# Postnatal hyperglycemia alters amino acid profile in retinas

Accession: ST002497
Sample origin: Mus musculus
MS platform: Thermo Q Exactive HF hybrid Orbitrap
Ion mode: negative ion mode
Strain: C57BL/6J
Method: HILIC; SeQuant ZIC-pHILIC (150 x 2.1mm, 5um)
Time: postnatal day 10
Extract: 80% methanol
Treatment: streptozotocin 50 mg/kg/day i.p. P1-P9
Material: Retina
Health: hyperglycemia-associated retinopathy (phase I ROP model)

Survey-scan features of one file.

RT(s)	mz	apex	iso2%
8	201.1123	5.2e4	-
8	269.2119	5.1e4	-
8	187.0966	5.0e4	-
8	119.0338	4.7e4	-
8	193.0707	4.6e4	-
8	173.1172	4.4e4	-
8	199.0966	4.4e4	-
8	141.0182	4.4e4	-
8	183.1016	4.2e4	-
8	128.0705	4.1e4	-
8	253.2170	4.1e4	-
8	118.0497	3.9e4	-
8	125.0232	3.9e4	-
8	142.0498	3.8e4	-
8	140.0705	3.7e4	-
8	115.0164	3.7e4	-
8	231.0055	3.6e4	-
8	297.2432	3.5e4	-
8	144.0655	3.4e4	-
8	128.0518	3.4e4	-
8	239.0591	3.3e4	-
8	150.0549	3.2e4	-
8	154.0564	3.2e4	-
8	101.0413	3.0e4	-
8	269.2484	2.9e4	-
8	187.1328	2.8e4	-
8	183.1380	2.7e4	-
8	163.0389	2.6e4	-
8	152.0706	2.2e4	-
8	154.0498	2.1e4	-
8	197.1538	2.0e4	-
8	271.2276	2.0e4	-
8	180.9884	1.8e4	-
9	93.0002	1.8e5	-
9	171.0190	1.6e5	-
9	114.9351	1.4e5	-
9	162.0186	1.3e5	-
9	169.0972	1.0e5	-
9	135.0440	1.0e5	-
9	122.0236	9.4e4	-
9	94.0287	7.8e4	-
9	99.0440	7.3e4	-
9	97.0283	5.7e4	-
9	137.0233	5.5e4	-
9	83.0127	4.7e4	-
9	147.0188	4.6e4	-
9	136.0392	4.5e4	-
9	169.1224	3.7e4	-
9	93.0166	3.5e4	-
9	161.0345	3.4e4	-
9	138.0185	3.1e4	-
9	111.0439	3.1e4	-
9	118.0286	2.9e4	-
9	108.0443	2.7e4	-
9	189.0296	2.5e4	-
9	125.0596	2.1e4	-
9	156.0655	2.1e4	-
9	150.0008	1.9e4	-
14	194.9049	6.4e4	-
14	117.9274	2.2e4	-
20	132.0290	1.9e4	-
21	294.9032	7.1e4	-
22	106.0196	3.7e4	-
24	185.0824	4.0e4	-
29	334.8959	4.1e4	-
30	106.0598	7.5e4	-
32	147.0301	2.8e4	-
32	143.0351	2.4e4	-
33	134.0586	3.9e4	-
36	121.0283	5.5e4	-
40	119.0349	2.7e4	-
43	179.0566	2.3e4	-
47	121.0283	5.8e4	-
48	106.0197	9.0e4	-
51	106.0593	1.0e5	-
51	143.0352	3.1e4	-
51	119.0351	2.7e4	-
55	121.0283	5.2e4	-
55	400.8677	2.8e4	-
55	276.9313	2.8e4	-
55	222.8450	2.1e4	-
55	310.8773	1.9e4	-
55	183.0514	1.8e4	-
56	166.9563	9.8e4	-
56	107.0148	3.4e4	-
56	121.0519	2.0e4	-
64	134.0712	1.8e5	-
64	146.0712	1.8e5	-
64	82.0286	1.7e5	-
64	202.0725	1.7e5	-
64	213.0886	1.6e5	-
64	161.0458	1.6e5	-
64	161.0821	1.5e5	-
64	184.0619	1.5e5	-
64	216.0883	1.4e5	-
64	187.0616	1.4e5	-
64	225.0887	1.4e5	-
64	204.0882	1.4e5	-
64	165.0771	1.4e5	-
64	116.0242	1.4e5	-
64	160.0617	1.4e5	-
64	191.0929	1.3e5	-
64	135.0664	1.3e5	-
64	158.0461	1.2e5	-
64	108.0555	1.2e5	-
64	200.0933	1.1e5	-
64	160.0505	1.1e5	-
64	117.0194	1.1e5	-
64	212.0934	1.1e5	-
64	174.0775	1.1e5	-
64	243.0994	1.0e5	-
64	104.0242	9.9e4	-
64	93.0083	9.5e4	-
64	201.0773	9.3e4	-
64	214.0727	9.1e4	-
64	188.0568	9.1e4	-
64	211.0729	8.7e4	-
64	135.0552	8.7e4	-
64	137.0457	8.7e4	-
64	187.0728	8.5e4	-
64	199.0728	8.5e4	-
64	183.0666	8.2e4	-
64	135.0300	8.2e4	-
64	228.0884	8.0e4	-
64	164.0818	8.0e4	-
64	166.0610	7.9e4	-
64	151.0614	7.5e4	-
64	146.0348	7.5e4	-
64	196.0620	7.4e4	-
64	188.0932	7.4e4	-
64	237.0888	7.3e4	-
64	140.0454	7.2e4	-
64	119.0603	7.1e4	-
64	229.0837	6.6e4	-
64	193.0722	6.6e4	-
64	146.0461	6.5e4	-
64	239.1045	6.4e4	-
64	155.0352	6.2e4	-
64	201.0885	6.1e4	-
64	164.0567	5.9e4	-
64	89.0134	5.6e4	-
64	200.0569	5.5e4	-
64	169.0509	5.5e4	-
64	143.0351	5.5e4	-
64	159.0301	5.4e4	-
64	242.1042	5.1e4	-
64	142.0399	5.1e4	-
64	241.0838	5.0e4	-
64	119.0351	5.0e4	-
64	176.0819	5.0e4	-
64	154.0611	4.8e4	-
64	223.0730	4.8e4	-
64	231.0993	4.4e4	-
64	107.0150	4.3e4	-
64	191.0565	4.3e4	-
64	226.0840	4.2e4	-
64	170.0462	4.2e4	-
64	224.0934	4.1e4	-
64	180.0768	4.1e4	-
64	232.0833	4.1e4	-
64	149.0820	3.8e4	-
64	139.0614	3.8e4	-
64	168.0768	3.7e4	-
64	117.0446	3.7e4	-
64	197.0572	3.6e4	-
64	176.0931	3.4e4	-
64	240.0997	3.4e4	-
64	179.0928	3.4e4	-
64	141.0658	3.2e4	-
64	95.0603	3.1e4	-
64	137.0709	3.1e4	-
64	220.0833	3.1e4	-
64	199.0617	3.1e4	-
64	267.0997	3.1e4	-
64	238.0840	3.0e4	-
64	215.1043	3.0e4	-
64	115.0290	2.9e4	-
64	256.0947	2.9e4	-
64	197.0824	2.8e4	-
64	218.0676	2.8e4	-
64	67.0289	2.8e4	-
64	158.0349	2.8e4	-
64	213.0774	2.8e4	-
64	177.0408	2.8e4	-
64	174.0411	2.7e4	-
64	226.0728	2.7e4	-
64	153.0770	2.7e4	-
64	253.1202	2.7e4	-
64	268.0949	2.6e4	-
64	206.0675	2.6e4	-
64	185.0460	2.5e4	-
64	253.0839	2.4e4	-
64	185.0571	2.4e4	-
64	192.0769	2.4e4	-
64	203.0566	2.4e4	-
64	228.0996	2.3e4	-
64	219.0880	2.3e4	-
64	249.0889	2.2e4	-
64	294.1107	2.2e4	-
64	250.0842	2.2e4	-
64	222.0778	2.2e4	-
64	217.0723	2.2e4	-
64	212.0570	2.1e4	-
64	254.1155	2.1e4	-
64	296.1262	2.1e4	-
64	284.1262	2.0e4	-
64	267.1110	2.0e4	-
64	205.1086	2.0e4	-
64	144.0430	1.9e4	-
64	232.1197	1.9e4	-
64	83.0102	1.8e4	-
64	305.1267	1.8e4	-
67	154.9462	2.6e4	-
68	206.9491	2.9e4	-
68	220.9356	2.6e4	-
68	90.9702	2.0e4	-
72	106.0598	1.0e5	-
72	235.9529	1.9e4	-
74	107.0552	3.6e4	-
78	106.0201	1.2e5	-
78	84.0191	1.1e5	-
78	176.0567	5.9e4	-
78	143.0352	4.8e4	-
78	178.0724	4.3e4	-
78	94.0399	4.2e4	-
78	69.0082	4.2e4	-
78	152.0818	3.1e4	-
78	147.0301	3.1e4	-
79	93.0446	1.8e4	-
82	204.9124	3.7e4	-
89	228.9312	1.7e5	-
89	122.9664	1.0e5	-
90	121.0283	4.1e4	-
96	143.0352	3.3e4	-
104	106.0594	1.0e5	-
104	107.0549	4.0e4	-
104	298.9132	3.3e4	-
104	268.9241	2.8e4	-
105	320.8951	2.4e4	-
105	140.9770	2.2e4	-
107	206.9491	2.4e4	-
108	147.0301	1.9e4	-
115	106.0200	1.0e5	-
115	272.0184	2.9e4	-
116	190.0725	1.8e5	-
116	96.0555	1.3e5	-
116	162.0774	1.2e5	-
116	133.0588	5.6e4	-
116	158.0712	5.1e4	-
116	167.0565	4.7e4	-
116	189.0884	4.4e4	-
116	108.0321	4.0e4	-
116	217.0836	3.5e4	-
116	119.0351	3.1e4	-
116	215.0931	2.9e4	-
116	181.0721	2.7e4	-
116	214.1091	2.5e4	-
116	121.0518	2.3e4	-
116	227.0680	1.8e4	-
117	80.0106	9.3e4	-
117	252.0998	6.0e4	-
117	107.9329	4.0e4	-
117	145.9824	3.1e4	-
117	124.0004	3.0e4	-
117	312.0109	3.0e4	-
117	244.9052	2.9e4	-
117	264.1001	2.9e4	-
117	134.9719	2.8e4	-
117	270.1106	2.6e4	-
117	215.0679	2.6e4	-
117	137.0538	2.5e4	-
117	124.0585	1.8e4	-
120	232.9240	2.2e4	-
121	184.9670	7.6e4	-
121	206.0460	4.1e4	-
121	96.9763	3.9e4	-
121	121.0283	3.8e4	-
121	198.9534	3.4e4	-
123	258.9207	2.7e4	-
123	194.9389	2.5e4	-
123	173.9565	2.2e4	-
127	250.0362	3.2e4	-
129	76.9688	4.7e4	-
133	144.0556	1.4e5	-
133	210.0777	8.2e4	-
133	185.0824	7.7e4	-
133	173.0459	7.6e4	-
133	203.0930	7.5e4	-
133	135.0301	6.0e4	-
133	230.1041	5.6e4	-
133	174.0663	5.3e4	-
133	255.0996	5.0e4	-
133	119.0239	4.4e4	-
133	123.0664	4.3e4	-
133	218.1040	4.3e4	-
133	227.1044	4.1e4	-
133	179.0566	4.0e4	-
133	147.0301	4.0e4	-
133	119.0351	4.0e4	-
133	205.0723	3.7e4	-
133	251.1046	3.1e4	-
133	257.1152	3.1e4	-
133	182.0463	3.1e4	-
133	192.0882	3.0e4	-
133	207.0880	3.0e4	-
133	226.0728	2.7e4	-
133	121.0588	2.4e4	-
133	240.0885	2.3e4	-
133	278.1156	2.3e4	-
133	176.0649	2.3e4	-
133	234.0990	2.3e4	-
133	199.0810	1.9e4	-
133	226.1091	1.9e4	-
133	191.0758	1.8e4	-
133	190.0805	1.8e4	-
135	106.0597	1.0e5	-
135	148.0617	6.9e4	-
135	80.0242	6.4e4	-
135	110.0429	5.6e4	-
135	143.0352	4.2e4	-
135	164.0648	4.1e4	-
135	156.0556	3.9e4	-
135	155.0352	3.7e4	-
135	123.0300	3.6e4	-
135	67.0289	3.3e4	-
135	134.0541	3.1e4	-
135	89.0134	3.1e4	-
135	266.1157	2.7e4	-
135	84.0443	2.5e4	-
135	125.0708	2.4e4	-
135	158.0542	2.4e4	-
135	269.1153	2.3e4	-
135	79.0290	1.9e4	-
135	144.0430	1.9e4	-
135	96.0317	1.9e4	-
139	92.0205	6.3e4	-
139	170.9958	3.2e4	-
140	882.5297	2.5e4	-
140	788.5457	2.4e4	-
142	106.0591	7.6e4	-
145	887.5575	3.8e4	-
145	878.4991	3.4e4	-
145	811.5336	1.8e4	-
145	764.5232	1.8e4	-
146	766.5406	8.9e4	-
146	883.5352	4.7e4	-
146	774.5453	4.6e4	-
146	314.0775	2.7e4	-
146	167.0367	1.9e4	-
148	857.5196	4.4e4	-
150	313.0782	1.4e5	-
150	866.5563	7.7e4	28
150	416.7608	7.2e4	-
150	223.0278	6.3e4	-
150	116.9333	6.3e4	-
150	536.5051	4.9e4	-
150	722.5139	4.4e4	-
150	848.6039	4.4e4	-
150	240.0587	4.3e4	-
150	772.5300	4.2e4	-
150	750.5457	4.0e4	-
150	810.5304	3.1e4	-
150	166.0395	2.7e4	-
150	125.8979	2.6e4	-
150	127.8961	1.9e4	-
151	762.5089	1.5e5	13
151	746.5142	9.5e4	-
151	373.1688	9.3e4	-
151	766.5235	6.0e4	-
151	842.5565	6.0e4	19
151	894.5883	5.6e4	-
151	564.5367	4.9e4	-
151	818.5567	4.9e4	-
151	359.1533	4.6e4	-
151	125.8991	4.4e4	-
151	788.5245	3.8e4	-
151	93.0178	3.8e4	-
151	387.1846	3.6e4	-
151	870.5885	3.5e4	-
151	846.5878	3.1e4	-
151	716.5245	3.1e4	-
151	329.2482	2.7e4	-
151	404.7606	2.6e4	-
151	331.2640	2.2e4	-
151	315.0750	2.2e4	-
151	297.0469	2.1e4	-
151	738.5096	2.0e4	-
151	149.0084	1.9e4	-
153	309.1527	7.6e4	-
153	304.2360	7.4e4	-
153	265.1476	6.5e4	-
153	323.1682	4.0e4	-
153	305.2482	2.7e4	-
153	311.2665	2.4e4	-
153	250.1444	2.4e4	-
153	339.2326	2.1e4	-
153	336.3270	2.1e4	-
155	295.1370	1.2e5	-
155	283.1371	8.1e4	-
155	319.1912	2.4e4	-
